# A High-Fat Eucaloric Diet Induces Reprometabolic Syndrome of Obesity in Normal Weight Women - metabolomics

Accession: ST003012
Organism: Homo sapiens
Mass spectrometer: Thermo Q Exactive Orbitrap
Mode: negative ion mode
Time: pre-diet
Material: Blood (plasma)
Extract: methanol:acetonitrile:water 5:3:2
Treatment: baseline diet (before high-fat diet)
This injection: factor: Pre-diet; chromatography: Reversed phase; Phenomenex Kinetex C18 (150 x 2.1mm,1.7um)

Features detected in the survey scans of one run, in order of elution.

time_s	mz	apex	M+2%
4	233.978	1.2e4	-
4	153.913	1.3e4	-
8	131.035	1.7e4	-
8	117.003	1.2e4	-
9	171.047	1.3e4	-
10	172.964	1.4e4	-
11	118.926	1.7e5	-
12	86.006	1.2e4	-
13	131.035	1.3e4	-
14	115.002	1.4e4	-
15	142.974	1.2e4	-
16	118.926	2.1e5	-
16	181.072	1.1e4	-
17	131.035	1.5e4	-
17	89.994	1.2e4	-
17	172.951	1.2e4	-
17	116.932	4.4e4	-
19	99.990	2.6e4	-
20	115.002	1.3e4	-
21	172.965	1.5e4	-
21	258.922	1.4e4	-
21	370.869	1.2e4	-
21	76.968	2.2e5	-
21	118.926	1.9e5	-
21	131.035	1.4e4	-
21	152.915	1.2e4	-
21	174.933	1.2e4	-
21	200.910	1.2e4	-
21	165.018	1.1e4	-
22	115.002	1.7e4	-
22	105.029	1.3e4	-
24	118.926	1.9e5	-
24	131.035	1.2e4	-
26	131.035	1.3e4	-
28	216.853	2.2e5	-
28	137.891	1.2e4	-
28	369.983	3.6e5	-
28	111.007	3.7e4	-
28	380.999	4.4e5	-
28	693.015	4.0e5	-
28	368.985	2.2e5	-
29	114.055	4.2e5	-
29	694.013	3.9e5	-
29	259.013	3.6e5	-
29	692.016	3.5e5	-
29	522.007	1.7e5	-
29	695.513	1.7e5	-
29	230.982	1.6e5	-
29	161.960	1.6e5	-
29	255.018	1.6e5	-
29	697.511	1.5e5	-
29	243.990	1.5e5	-
29	87.001	1.2e5	-
29	290.005	2.4e5	-
29	86.751	1.7e5	-
29	292.001	1.7e5	-
29	313.996	1.2e5	-
29	327.015	3.9e5	-
29	669.054	3.4e5	-
29	229.984	2.9e5	-
29	214.025	2.9e5	-
29	212.959	2.8e5	-
29	678.539	2.7e5	-
29	211.987	2.6e5	-
29	677.541	2.5e5	-
29	217.003	2.2e5	-
29	254.994	2.1e5	-
29	257.008	1.7e5	-
29	305.999	1.6e5	-
29	262.009	1.4e5	-
29	361.020	1.4e5	-
30	256.001	3.0e5	-
30	176.495	1.6e5	-
30	97.967	1.6e5	-
30	82.258	1.5e5	-
30	143.959	9.2e4	-
30	487.061	1.7e5	-
30	642.093	1.4e5	-
30	185.993	1.4e5	-
30	231.062	3.7e5	-
30	299.020	3.5e5	-
30	176.992	2.4e5	-
30	169.976	2.3e5	-
30	283.025	2.2e5	-
30	495.548	2.0e5	-
30	263.010	2.0e5	-
30	163.003	2.0e5	-
30	240.043	1.9e5	-
30	140.002	1.7e5	-
30	112.039	1.7e5	-
30	444.970	1.5e5	-
30	144.029	1.5e5	-
30	125.986	1.5e5	-
30	355.996	1.4e5	-
30	269.009	1.2e5	-
31	217.083	2.8e5	-
31	356.993	2.6e5	-
31	352.015	2.5e5	-
31	246.086	2.2e5	-
31	951.159	2.2e5	-
31	129.066	1.7e5	-
31	257.022	1.7e5	-
31	969.131	1.6e5	-
31	337.021	1.6e5	-
31	105.073	1.6e5	-
31	255.048	1.3e5	-
31	316.993	1.1e5	-
31	69.014	1.0e5	-
31	73.016	8.3e4	-
31	321.042	4.3e5	-
31	330.095	3.8e5	-
31	271.025	3.1e5	-
31	913.212	2.8e5	-
31	264.952	2.8e5	-
31	184.985	2.8e5	-
31	173.092	2.7e5	-
31	283.043	2.4e5	-
31	177.992	2.3e5	-
31	98.963	2.3e5	-
31	173.056	2.3e5	-
31	496.046	2.2e5	-
31	228.075	1.9e5	-
31	115.063	1.9e5	-
31	254.982	1.2e5	-
31	175.003	1.1e5	-
31	973.129	1.0e5	-
31	73.022	8.5e4	-
31	160.024	3.8e5	-
31	129.018	3.4e5	-
31	141.066	3.2e5	-
31	486.061	3.1e5	-
31	194.927	3.1e5	-
31	661.066	3.0e5	70
31	495.048	2.6e5	-
31	207.014	2.6e5	-
31	171.076	2.5e5	-
31	102.018	2.5e5	-
31	311.037	2.0e5	-
31	935.183	1.9e5	-
31	97.958	1.8e5	-
31	305.063	1.3e5	-
31	375.036	1.1e5	-
32	405.028	3.6e5	-
32	117.018	3.5e5	-
32	411.020	2.2e5	-
32	634.091	1.5e5	-
32	741.065	9.3e4	-
32	112.003	8.7e4	-
32	757.043	1.6e5	-
32	719.095	1.4e5	-
32	168.836	2.5e5	-
32	378.018	2.2e5	-
32	143.070	1.3e5	-
32	142.967	1.0e5	-
32	658.056	8.3e4	-
33	411.031	4.0e5	-
33	136.050	3.2e5	-
33	170.832	3.2e5	-
33	147.029	2.6e5	-
33	209.030	1.9e5	-
33	772.009	1.7e5	-
33	172.829	1.6e5	-
33	161.011	1.3e5	-
33	367.005	1.2e5	-
33	446.976	1.0e5	-
33	121.039	9.6e4	-
33	119.024	8.2e4	-
33	339.015	7.6e4	-
33	188.023	7.0e4	-
33	444.982	3.3e5	-
33	194.946	2.5e5	-
33	180.498	1.8e5	-
33	98.973	1.6e5	-
33	152.046	1.6e5	-
33	176.935	1.4e5	-
33	402.955	1.2e5	-
33	692.005	1.1e5	-
33	386.977	7.7e4	-
33	202.038	6.1e4	-
33	351.013	3.7e5	-
33	206.869	3.0e5	-
33	148.863	2.9e5	-
33	149.011	1.1e5	-
33	212.026	1.0e5	-
33	366.008	9.4e4	-
33	539.949	8.8e4	-
33	80.915	3.6e5	-
33	226.976	3.6e5	-
33	274.105	3.4e5	-
33	760.952	3.4e5	-
33	340.000	3.3e5	-
33	256.016	3.0e5	-
33	185.949	2.7e5	-
33	106.921	2.6e5	-
33	227.984	2.6e5	-
33	208.867	2.5e5	-
33	299.986	2.5e5	-
33	328.485	2.4e5	-
33	200.973	2.2e5	-
33	174.946	2.2e5	-
